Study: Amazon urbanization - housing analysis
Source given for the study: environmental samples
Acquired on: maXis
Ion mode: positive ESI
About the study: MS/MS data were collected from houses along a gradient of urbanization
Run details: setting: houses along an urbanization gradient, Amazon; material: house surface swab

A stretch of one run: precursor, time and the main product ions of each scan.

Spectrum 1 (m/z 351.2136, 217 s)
95.0879 3
109.0737 4
114.0967 3
117.0718 4
139.0377 3
139.1127 3
141.0870 3
144.0804 5
167.0762 4
177.1292 3
183.0967 3
193.0825 4
215.0453 3
221.1431 3
256.1379 3
264.1333 4
267.0810 3
280.8176 4
293.1684 6
301.1091 3
318.1696 4
334.1668 5
335.1800 4
335.2178 7
335.2827 4
349.1562 9
349.1995 6
351.2122 100

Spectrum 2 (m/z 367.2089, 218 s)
123.0829 4
123.1259 3
156.1377 38
157.1421 4
165.1281 5
167.1122 4
173.0806 3
178.1195 5
183.1491 100
184.1530 11
185.1151 99
186.1193 11
187.1004 3
193.1226 3
204.1098 3
205.1320 18
206.1384 7
223.1326 5
251.1251 11
265.1471 4
281.1343 3
309.1653 4
313.2259 3
348.2347 3
349.2031 6
365.1932 14
365.2462 6
367.2094 53

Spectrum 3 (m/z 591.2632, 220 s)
127.0412 14
133.0851 23
137.0610 17
145.0461 15
145.0860 38
148.1221 22
153.0506 14
163.1106 31
165.0903 24
167.0692 14
181.1217 36
185.0805 100
186.0805 21
191.1067 30
192.1090 14
209.1161 24
227.1276 32
255.1254 15
257.1363 34
275.0861 21
287.1527 17
305.1565 22
313.1294 15
347.1497 15
349.1928 34
351.2087 20
353.1586 18
407.1932 17

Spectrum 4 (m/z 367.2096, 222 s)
93.0722 5
156.1382 30
157.1389 8
165.0914 7
175.0748 6
178.1231 6
183.1004 7
183.1497 46
184.1501 5
185.1145 53
186.1165 8
205.1308 36
206.1333 10
223.1333 7
251.1255 25
275.1959 6
283.1746 5
290.1883 5
291.1577 7
293.1386 6
309.1674 12
310.1680 5
329.1781 8
348.3088 5
349.1990 13
351.2126 7
365.1931 28
367.2096 100

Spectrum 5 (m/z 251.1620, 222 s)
79.0211 7
83.0855 6
125.0948 10
133.0996 10
137.0965 6
143.0871 6
145.1003 6
150.0982 6
155.0585 6
157.0986 8
157.1823 6
159.1132 8
164.0832 6
175.0819 7
180.0996 6
181.0550 6
183.0840 6
203.0971 7
217.1173 8
217.1597 10
224.0409 6
233.1032 6
233.1540 19
233.9317 7
234.1514 6
235.1673 11
237.0527 9
251.1615 100

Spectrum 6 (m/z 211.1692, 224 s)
91.0551 35
95.0511 50
99.0798 32
100.0459 33
105.0687 38
107.0845 51
123.0840 32
135.1205 34
147.1168 58
149.0625 30
151.1156 33
152.0457 33
152.1133 34
152.9491 33
153.0204 32
153.0916 75
153.1385 31
154.0921 49
154.1340 34
165.1305 34
166.1273 31
171.1055 42
183.1270 40
191.0779 32
193.1231 100
193.1637 30
195.1057 58
211.1711 56

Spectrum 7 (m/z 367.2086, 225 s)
99.0778 15
102.0704 9
107.0834 10
111.0782 11
124.0852 9
133.0624 13
161.0556 12
165.0894 22
177.1131 14
185.1161 31
193.1252 13
195.0951 12
205.1280 22
209.1154 20
251.1245 18
264.1457 9
273.1426 12
287.1730 9
293.1414 10
305.1080 13
309.1712 11
334.1127 10
347.1926 10
349.2010 15
351.2014 18
365.1946 48
365.2205 15
367.2098 100

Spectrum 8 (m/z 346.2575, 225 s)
99.0798 26
107.0850 19
124.0785 15
133.0900 30
148.0472 17
153.0928 31
155.1078 89
160.1321 23
163.0738 21
163.1068 20
167.0377 23
171.1090 18
173.1193 19
177.0911 21
211.1321 24
231.1464 16
244.1760 17
253.0877 20
269.1417 17
275.1960 16
286.1498 15
291.1892 21
293.2058 25
294.2151 21
328.2454 31
329.2354 22
344.1216 17
346.2574 100

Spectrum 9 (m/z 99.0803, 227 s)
81.0683 76
99.0799 100

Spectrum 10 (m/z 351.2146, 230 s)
107.0917 6
111.0791 7
123.0431 7
133.0906 6
142.0663 5
153.0896 7
155.0337 5
163.0779 8
177.1266 7
181.1309 5
182.0847 5
183.1010 6
183.1418 6
191.0849 6
199.0799 5
201.1469 6
211.0555 5
211.1322 6
221.1579 5
269.0601 5
333.1482 6
333.2036 11
334.1308 6
334.2118 6
335.2231 8
335.2776 7
349.1988 17
351.2130 100

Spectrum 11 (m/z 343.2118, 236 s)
85.0663 44
110.0747 26
126.0684 34
126.1086 27
127.1100 49
133.0858 28
137.0929 27
143.1059 38
153.0921 39
155.0635 30
155.1053 100
169.1130 26
173.1159 64
175.1530 28
177.1388 27
179.1059 33
181.0504 36
199.0603 27
207.1231 27
221.1550 26
223.1323 45
263.1076 26
273.1802 28
291.2000 42
305.2086 29
325.2024 35
327.1792 31
327.2163 40

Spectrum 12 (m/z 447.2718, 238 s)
87.0456 20
89.0597 56
95.0521 12
102.0678 39
103.0684 10
123.0833 9
124.0800 46
125.0986 10
133.0863 94
142.0907 12
146.0931 24
155.0982 59
162.0675 9
164.1036 11
168.1098 13
175.0962 11
177.1109 100
178.1164 9
199.0968 10
199.1230 22
221.1370 17
243.1494 11
265.1412 9
265.1629 14
267.1588 21
275.1261 13
395.2750 10
431.2305 10

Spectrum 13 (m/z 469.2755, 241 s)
87.0447 25
89.0599 100
102.0684 41
124.0793 37
133.0872 61
145.1037 20
146.0920 26
155.1016 21
165.0601 16
177.0564 15
177.1079 44
188.1039 31
199.1253 14
215.1271 19
221.1347 28
227.1273 15
232.1269 32
259.1492 16
263.1247 15
351.1804 17
409.1513 15
411.2219 15
436.2505 18
451.2856 14
453.2653 17
458.7283 15
467.2616 76
469.2747 24

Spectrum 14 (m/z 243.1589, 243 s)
85.0652 42
95.0498 47
96.0792 46
99.0443 71
109.0636 43
111.0845 43
111.1127 44
116.0609 40
133.1021 100
137.0641 54
137.0966 53
143.0824 45
149.1038 49
151.1108 47
156.1387 40
163.1109 55
173.0807 45
173.1312 43
183.1497 79
191.1435 91
198.1862 40
206.0915 45
209.1526 86
213.0938 43
224.1661 47
225.1136 65
227.1802 40
230.0802 47

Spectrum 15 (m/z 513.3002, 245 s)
87.0437 14
89.0590 52
102.0668 20
125.0917 13
133.0853 100
144.0772 27
146.0932 24
155.1000 34
166.0910 23
168.1070 25
175.0955 17
177.1120 41
188.1037 34
199.1220 25
210.1114 22
215.1262 21
221.1374 47
243.1494 40
247.0878 13
276.1517 16
281.1377 16
307.1866 15
309.2019 17
349.1862 17
479.3011 12
497.2864 13
511.2535 18
511.3134 19

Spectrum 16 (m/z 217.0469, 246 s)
83.0475 58
100.0439 72
133.1129 81
135.1159 70
141.0587 70
147.0812 78
153.1287 100
155.1080 80
156.1099 63
158.0824 89
159.0748 94
159.0923 79
161.0567 56
171.1038 73
173.0814 65
173.8898 33
175.0636 42
176.0725 40
183.0840 72
196.0982 78
198.0630 73
198.1889 91
199.0855 63
200.0995 54
206.1114 77
206.1314 26
217.0462 100

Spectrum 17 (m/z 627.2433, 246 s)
121.0658 10
125.0940 9
153.0910 14
165.0524 11
167.0708 20
177.0561 12
181.0480 38
181.0847 24
191.0701 29
205.0831 12
207.1107 10
209.0805 100
210.0842 17
211.0864 12
215.1293 15
233.0735 10
237.0991 10
250.1267 9
263.0896 16
279.1376 9
297.1497 10
298.1544 10
327.1164 11
351.2122 9
417.1572 15
459.1518 9
469.1891 10
624.3677 12

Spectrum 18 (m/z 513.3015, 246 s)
89.0592 100
102.0670 41
124.0785 46
133.0865 70
135.1205 26
143.1109 49
144.0786 29
144.1163 28
146.0960 29
155.0976 41
164.1062 28
166.0921 31
168.1043 29
177.1113 52
188.1039 45
195.0973 45
199.1257 30
215.1278 91
221.1364 67
245.0684 30
265.1633 28
267.1545 30
276.1631 27
286.1330 28
323.8508 32
407.1520 28
511.2389 28
511.2769 42

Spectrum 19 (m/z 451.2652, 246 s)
124.0807 10
125.0942 10
137.0626 9
139.0565 11
193.1197 14
217.1308 9
227.1306 17
247.1518 9
267.1597 17
291.1554 11
297.1562 11
312.0680 10
333.1656 12
334.1738 10
335.1865 12
337.2160 11
351.2137 10
364.2104 9
375.2150 9
380.2342 10
380.4319 9
393.2279 10
395.9262 10
431.2329 10
433.2544 14
449.2019 19
449.2488 33
451.2669 100

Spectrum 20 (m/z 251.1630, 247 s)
93.0690 11
101.0586 11
107.0903 12
109.1049 13
117.0353 11
119.0874 16
135.1251 14
141.1177 10
145.0653 11
149.0991 11
173.1303 11
175.0793 11
175.1122 11
180.0836 12
196.9901 11
206.1599 12
215.1397 15
221.0988 11
233.0933 13
233.1206 12
233.1544 11
234.1539 10
235.1709 12
235.2014 10
238.1651 11
247.0894 10
249.1529 10
251.1618 100

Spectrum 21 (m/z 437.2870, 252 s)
87.0452 4
99.0442 4
102.0663 4
121.1048 6
133.0850 17
149.0572 4
155.1053 6
156.1049 7
175.0942 4
177.1143 6
199.1241 6
208.0740 4
212.0860 5
217.1407 4
221.1372 6
225.0824 4
233.0917 4
251.1626 8
378.2332 4
383.2600 4
417.2555 4
418.2662 6
419.2755 9
420.1997 4
421.2820 5
428.8588 4
435.2690 20
437.2892 100

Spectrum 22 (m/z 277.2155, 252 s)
85.0670 31
93.0709 47
95.0847 72
102.0262 28
114.0925 34
122.1045 32
127.1097 28
132.0987 43
137.0989 47
145.1012 32
147.1149 43
149.0271 40
149.1332 62
153.0893 35
160.0893 36
173.1322 43
181.0533 29
185.1332 29
191.1823 42
201.1619 37
205.1677 29
219.1803 34
221.1520 30
223.0927 33
231.1699 36
259.2042 100
261.1867 34
277.2195 95

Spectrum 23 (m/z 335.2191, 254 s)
93.0728 9
113.1282 7
125.0992 7
135.1158 7
141.0751 7
141.0916 7
171.1011 14
177.1370 7
183.0731 8
211.1680 7
222.1167 13
229.1280 7
234.0593 8
237.1076 7
245.1927 9
254.1259 7
255.1538 8
259.1003 7
277.1785 22
278.1869 8
290.2075 12
299.1848 7
301.1860 7
319.0530 10
333.1633 10
333.2036 8
333.2482 7
335.2178 100

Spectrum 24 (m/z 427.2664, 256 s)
89.0611 9
93.0698 9
117.0631 9
123.0847 9
124.0806 11
125.1348 10
133.0840 9
139.1136 9
142.1018 12
145.0998 11
149.0951 13
163.1092 16
184.1560 9
246.1431 9
249.0727 9
251.1630 12
257.0723 9
265.1513 12
275.1305 11
279.1263 12
352.0810 9
391.2771 10
410.2218 11
411.1996 9
425.2155 13
425.2518 33
425.2907 10
427.2654 100

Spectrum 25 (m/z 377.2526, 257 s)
95.0833 17
107.0839 21
119.0830 10
120.0787 11
125.0972 34
133.0870 11
135.0769 17
143.1072 16
157.1001 11
162.0659 10
169.0932 11
178.0830 10
181.1604 11
189.1309 18
197.1223 16
207.0744 13
217.1436 100
218.1497 14
225.1105 16
249.1843 13
256.1489 11
265.0414 11
267.1916 15
315.1909 11
340.2419 11
359.2424 79
360.2462 15
375.2160 25

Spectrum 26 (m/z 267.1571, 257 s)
87.0436 11
99.0488 9
109.1025 8
123.0818 14
135.0812 12
139.1362 8
141.1319 8
151.0741 9
151.1156 8
155.0857 8
167.1492 8
171.1116 9
173.0911 8
175.1478 11
177.1054 8
177.1663 12
180.0836 8
186.1119 9
202.0672 8
209.1164 12
223.1343 13
233.1943 9
245.0695 8
247.0795 8
249.1127 11
249.1495 11
251.1358 11
267.1574 100

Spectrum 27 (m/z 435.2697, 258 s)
89.0587 5
149.0381 3
162.0928 3
178.0777 3
209.0800 4
217.1407 3
223.1283 3
233.1145 3
238.1190 3
251.1204 4
255.1277 3
318.1072 3
319.1526 3
338.2315 3
362.1796 3
371.2516 3
383.2123 4
397.2485 3
399.2630 3
415.2194 3
415.2523 3
416.2384 4
417.2558 9
418.2318 4
418.2597 6
419.2730 8
433.2550 20
435.2715 100

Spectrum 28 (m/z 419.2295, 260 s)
97.1015 26
111.0802 23
151.1115 13
157.0869 35
167.0724 23
171.1039 27
181.0521 28
189.1112 16
191.0724 19
205.0857 26
213.1121 49
214.1146 13
227.1282 53
228.1319 15
231.1228 80
245.1390 51
246.1413 13
275.0606 14
297.1553 14
309.1702 14
325.1399 12
383.2069 58
384.2050 16
401.2177 100
402.2187 24
403.2446 17
417.1521 22
417.2299 41

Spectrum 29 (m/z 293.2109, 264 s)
82.0271 23
91.0572 26
99.0447 53
119.0858 23
123.0819 35
125.0927 33
133.1024 24
135.0767 37
135.1183 21
139.0720 21
147.1185 22
153.0870 28
153.1263 24
161.1351 36
171.1154 29
191.1468 36
200.1221 21
207.0974 35
211.1365 22
221.0635 22
249.1468 22
257.1913 29
261.1302 23
275.0890 22
275.1981 46
277.2126 100
291.2234 27
293.2082 58

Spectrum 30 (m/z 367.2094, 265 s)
87.0830 26
93.0691 31
113.0946 26
127.0798 40
137.0967 51
167.0695 30
177.1082 38
178.1310 28
184.0727 29
185.1138 27
193.1240 59
205.0853 29
207.1021 27
213.1589 29
227.0297 27
237.1110 31
251.0741 42
305.1832 31
307.1534 32
331.1507 26
331.2278 31
333.2182 36
349.1674 27
349.1952 39
351.2502 28
365.1898 48
365.2281 38
367.2137 100
